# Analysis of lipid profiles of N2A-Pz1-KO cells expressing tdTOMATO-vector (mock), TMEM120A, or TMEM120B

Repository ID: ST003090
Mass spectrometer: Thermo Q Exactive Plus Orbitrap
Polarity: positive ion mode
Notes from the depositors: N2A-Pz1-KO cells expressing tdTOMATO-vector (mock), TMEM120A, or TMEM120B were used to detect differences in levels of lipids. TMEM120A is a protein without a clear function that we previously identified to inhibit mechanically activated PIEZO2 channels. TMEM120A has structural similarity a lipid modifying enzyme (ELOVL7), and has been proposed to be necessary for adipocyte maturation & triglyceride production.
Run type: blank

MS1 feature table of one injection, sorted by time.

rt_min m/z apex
12.21 442.326 5.7e4
12.21 523.299 5.0e4
12.21 582.436 3.9e4
12.21 355.320 3.6e4
12.21 398.362 2.5e4
12.21 418.282 2.0e4
12.21 410.240 2.0e4
12.21 452.321 1.7e4
12.21 351.286 1.7e4
12.22 388.414 4.0e4
12.22 418.388 3.2e4
12.22 460.435 3.1e4
12.22 352.248 3.0e4
12.22 524.303 2.8e4
12.22 480.214 2.7e4
12.22 483.259 2.5e4
12.22 426.263 2.1e4
12.22 451.361 2.0e4
12.22 607.958 1.9e4
12.22 397.390 1.8e4
12.22 512.431 1.8e4
12.22 344.349 1.8e4
12.22 335.279 1.8e4
12.22 906.312 1.8e4
12.22 388.268 1.6e4
12.23 373.249 5.3e4
12.23 456.404 4.4e4
12.23 386.362 3.3e4
12.23 562.407 3.3e4
12.23 493.248 2.9e4
12.23 417.299 2.5e4
12.23 399.177 2.4e4
12.23 431.384 2.3e4
12.23 496.223 2.0e4
12.23 357.355 1.8e4
12.23 907.314 1.7e4
12.23 400.341 1.4e4
12.23 372.347 5.9e4
12.23 879.281 5.3e4
12.23 421.200 5.2e4
12.23 359.294 5.1e4
12.23 385.331 5.0e4
12.23 407.313 4.1e4
12.23 398.418 4.0e4
12.23 358.331 3.6e4
12.23 355.368 3.5e4
12.23 647.011 3.3e4
12.23 389.338 2.8e4
12.23 481.258 2.5e4
12.23 446.249 2.3e4
12.23 309.315 2.0e4
12.23 432.280 1.8e4
12.23 546.399 1.5e4
12.24 855.205 4.4e4
12.24 503.203 3.8e4
12.24 762.179 2.4e4
12.24 461.313 2.4e4
12.24 556.420 2.1e4
12.24 384.396 2.0e4
12.24 404.235 2.0e4
12.24 440.409 2.0e4
12.24 425.338 1.9e4
12.24 923.327 1.8e4
12.24 427.378 1.8e4
12.24 456.440 1.7e4
12.24 405.228 1.5e4
12.25 412.434 5.5e4
12.25 802.652 2.9e4
12.25 818.191 2.7e4
12.25 455.465 2.5e4
12.25 374.253 2.2e4
12.25 364.341 2.0e4
12.25 416.409 2.0e4
12.25 396.331 2.0e4
12.25 305.244 2.0e4
12.25 610.404 1.8e4
12.26 423.201 1.5e4
12.27 384.318 4.3e4
12.27 363.286 4.2e4
12.27 459.313 4.1e4
12.27 501.389 3.7e4
12.27 463.371 3.5e4
12.27 345.216 2.1e4
12.27 684.395 1.9e4
12.27 535.202 1.9e4
12.27 435.344 1.7e4
12.27 365.236 1.4e4
12.28 503.413 5.1e4
12.28 719.226 3.0e4
12.28 344.227 2.8e4
12.28 635.495 2.4e4
12.28 355.284 2.4e4
12.28 351.361 2.3e4
12.28 500.321 2.1e4
12.28 547.321 1.7e4
12.28 498.451 1.4e4
12.28 381.217 1.4e4
12.29 402.393 4.9e4
12.29 384.295 4.3e4
12.29 412.248 4.2e4
